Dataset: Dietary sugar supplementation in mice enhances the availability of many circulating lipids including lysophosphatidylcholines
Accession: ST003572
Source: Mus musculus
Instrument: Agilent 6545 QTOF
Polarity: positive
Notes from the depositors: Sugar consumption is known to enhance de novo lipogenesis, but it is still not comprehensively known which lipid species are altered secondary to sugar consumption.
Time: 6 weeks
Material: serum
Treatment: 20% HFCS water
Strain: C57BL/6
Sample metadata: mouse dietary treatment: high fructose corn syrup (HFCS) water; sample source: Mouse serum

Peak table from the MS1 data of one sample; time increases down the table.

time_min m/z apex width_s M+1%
23.38 440.4 3.4e2 8 -
23.39 853.7 1.3e3 6 -
23.39 1202.3 1.0e3 4 -
23.39 715.6 5.8e2 11 -
23.40 1203.3 1.3e3 4 101
23.40 1229.3 6.9e2 4 100
23.40 936.7 6.1e2 6 -
23.40 575.5 6.0e2 7 -
23.40 892.5 4.6e2 111 -
23.41 893.7 9.8e2 4 70
23.42 928.8 9.0e2 7 65
23.42 935.7 5.9e2 10 -
23.42 914.8 5.2e2 5 -
23.43 962.7 5.3e2 6 -
23.43 1022.9 4.1e2 7 -
23.43 935.8 4.1e2 5 -
23.44 995.8 7.9e2 8 -
23.45 952.7 4.1e2 3 -
23.45 986.7 3.7e2 6 -
23.46 884.8 5.1e2 6 70
23.46 959.9 5.1e2 8 -
23.46 934.9 4.6e2 5 -
23.46 714.6 1.1e3 10 -
23.47 1021.9 8.7e2 5 -
23.47 577.5 6.0e2 5 -
23.47 784.7 4.5e2 9 -
23.47 429.4 4.4e2 24 -
23.48 910.8 1.9e3 5 60
23.48 980.9 1.5e3 5 -
23.48 943.7 1.4e3 6 62
23.48 996.9 6.2e2 2 -
23.48 985.7 5.2e2 7 -
23.48 782.7 4.4e2 9 -
23.48 1011.7 4.1e2 5 -
23.49 808.7 1.3e3 6 57
23.49 978.8 1.2e3 5 57
23.49 936.8 7.9e2 5 -
23.49 1012.7 6.2e2 7 -
23.49 963.8 4.5e2 10 -
23.49 987.7 3.8e2 4 -
23.49 971.7 3.6e2 8 -
23.49 938.8 3.5e2 6 -
23.50 283.3 1.1e3 9 -
23.50 754.7 8.0e2 5 44
23.50 1013.7 6.8e2 6 -
23.50 964.8 5.7e2 5 56
23.50 370.4 4.7e2 5 -
23.50 996.7 3.3e2 4 -
23.51 878.8 6.9e2 7 64
23.51 1004.9 6.0e2 5 72
23.51 834.8 2.4e3 7 58
23.51 478.4 3.5e2 3 -
23.52 876.8 3.4e2 3 -
23.53 1038.7 3.6e2 4 -
23.55 740.6 4.4e2 7 -
23.56 528.6 5.2e2 4 -
23.56 931.9 1.2e3 6 -
23.56 865.7 7.3e2 5 60
23.57 974.8 2.3e3 18 -
23.57 1044.9 5.4e2 8 -
23.57 888.8 4.8e2 8 -
23.58 283.3 8.3e2 4 -
23.58 997.8 3.9e2 4 -
23.59 971.9 7.0e2 12 -
23.59 501.4 6.2e2 35 -
23.59 515.4 4.8e2 16 -
23.59 891.7 4.4e2 3 -
23.59 487.4 3.7e2 8 -
23.60 1277.4 9.5e2 4 107
23.60 1304.4 8.6e2 4 93
23.61 886.8 2.1e3 6 72
23.61 956.8 8.5e2 6 -
23.61 1276.4 6.8e2 5 -
23.61 849.7 6.1e2 3 -
23.61 1014.7 4.3e2 8 -
23.61 283.3 1.0e3 4 -
23.61 1303.4 6.4e2 4 -
23.61 988.7 5.6e2 4 64
23.61 954.8 5.6e2 5 -
23.61 920.7 4.8e2 5 -
23.62 980.9 6.3e2 5 -
23.62 940.8 4.9e2 3 -
23.62 1000.8 4.1e2 6 99
23.62 939.8 3.8e2 6 -
23.62 906.8 3.5e2 9 -
23.63 945.7 7.5e2 6 78
23.63 370.4 4.1e2 3 -
23.64 912.8 3.8e2 4 90
23.65 827.7 1.4e3 4 52
23.65 686.6 1.3e3 6 51
23.65 936.8 1.1e3 5 69
23.66 796.7 1.6e3 5 49
23.66 866.8 7.0e2 6 63
23.66 754.7 3.7e2 2 -
23.66 922.8 3.5e2 3 -
23.67 1143.0 2.4e3 4 67
23.67 1157.0 1.0e3 4 66
23.67 603.5 9.4e2 3 -
23.67 922.9 7.1e2 5 -
23.67 869.7 6.5e2 5 60
23.67 911.7 4.1e2 5 -
23.68 905.8 1.4e3 6 -
23.68 1055.9 8.4e2 4 86
23.68 367.3 7.2e2 5 -
23.69 549.5 1.7e3 5 38
23.69 890.8 6.6e2 6 -
23.69 962.8 3.4e2 5 -
23.70 904.8 2.4e3 8 -
23.70 577.5 2.0e3 7 40
23.71 915.8 1.3e3 5 -
23.71 947.7 6.8e2 9 -
23.71 440.4 4.5e2 33 -
23.72 603.5 1.8e3 5 44
23.73 916.8 1.3e3 7 57
23.73 857.8 5.4e2 5 79
23.74 601.5 2.2e3 5 48
23.75 895.7 1.4e3 8 58
23.75 952.8 1.5e3 2 -
23.75 956.9 1.3e3 4 68
23.75 283.3 7.2e2 4 -
23.75 836.7 5.7e2 3 -
23.76 1350.4 7.8e2 4 113
23.77 700.6 6.7e2 6 64
23.78 716.6 6.0e2 6 -
23.78 908.8 4.1e2 8 -
23.78 1378.4 4.1e2 4 93
23.79 792.6 3.5e2 10 -
23.80 921.7 6.8e2 8 -
23.80 937.7 4.6e2 4 88
23.80 912.8 9.1e2 9 71
23.80 964.7 7.1e2 5 77
23.80 990.7 4.0e2 7 -
23.80 963.7 3.6e2 2 -
23.81 810.8 1.2e3 6 47
23.81 748.5 4.4e2 36 -
23.81 941.8 3.5e2 12 -
23.82 955.8 2.0e3 4 73
23.82 1034.9 1.1e3 5 76
23.82 1046.9 8.5e2 5 76
23.83 283.3 8.9e2 4 -
23.83 1060.9 3.6e2 4 -
23.84 893.7 1.1e3 2 -
23.84 880.8 6.2e2 7 59
23.84 981.8 5.1e2 4 -
23.85 906.8 2.3e3 6 55
23.85 841.7 9.1e2 3 33
23.85 429.4 3.9e2 33 -
23.85 867.7 1.9e3 4 58
23.85 283.3 1.0e3 8 -
23.85 487.4 4.2e2 8 -
23.85 526.4 3.6e2 3 -
23.86 726.6 2.5e3 6 61
23.86 934.9 1.3e3 2 -
23.86 256.3 9.9e2 14 -
23.86 501.4 5.8e2 13 -
23.86 515.4 5.1e2 13 -
23.88 893.8 1.5e3 4 65
23.88 381.4 1.1e3 7 26
23.89 367.3 2.0e3 5 33
23.89 225.2 3.8e2 8 -
23.90 672.6 1.5e3 2 -
23.90 979.8 7.8e2 9 53
23.90 662.6 5.7e2 6 -
23.90 914.8 1.6e3 6 -
23.90 710.5 6.3e2 3 -
23.91 1036.9 8.8e2 6 70
23.91 159.1 4.7e2 4 -
23.92 1022.9 2.1e3 9 68
23.92 1364.1 1.4e3 3 106
23.92 273.3 9.5e2 4 -
23.92 187.1 5.8e2 3 -
23.92 285.3 4.8e2 3 -
23.92 982.9 4.1e2 10 -
23.92 255.2 3.7e2 3 -
23.93 259.2 1.7e3 4 20
23.93 219.2 1.4e3 4 20
23.93 287.3 1.4e3 4 26
23.93 189.2 1.3e3 4 -
23.93 303.2 1.3e3 5 -
23.93 229.2 1.2e3 5 -
23.93 709.5 1.2e3 4 -
23.93 162.1 1.1e3 4 -
23.93 1425.4 8.1e2 5 112
23.93 191.2 4.2e2 2 -
23.93 964.8 3.6e2 4 -
23.94 257.2 2.4e3 4 -
23.94 949.9 2.1e3 2 -
23.94 151.1 9.6e2 4 -
23.94 1039.9 7.9e2 3 70
23.94 1424.4 5.2e2 5 -
23.94 177.2 4.1e2 3 -
23.94 216.2 4.1e2 3 -
23.94 235.2 3.8e2 4 -
23.94 299.3 3.5e2 2 -
23.94 980.8 3.3e2 4 -
23.94 758.7 3.3e2 2 -
23.95 203.2 1.5e3 4 -
23.95 386.4 1.1e3 4 -
23.95 150.1 3.4e2 3 -
23.95 271.2 3.3e2 3 -
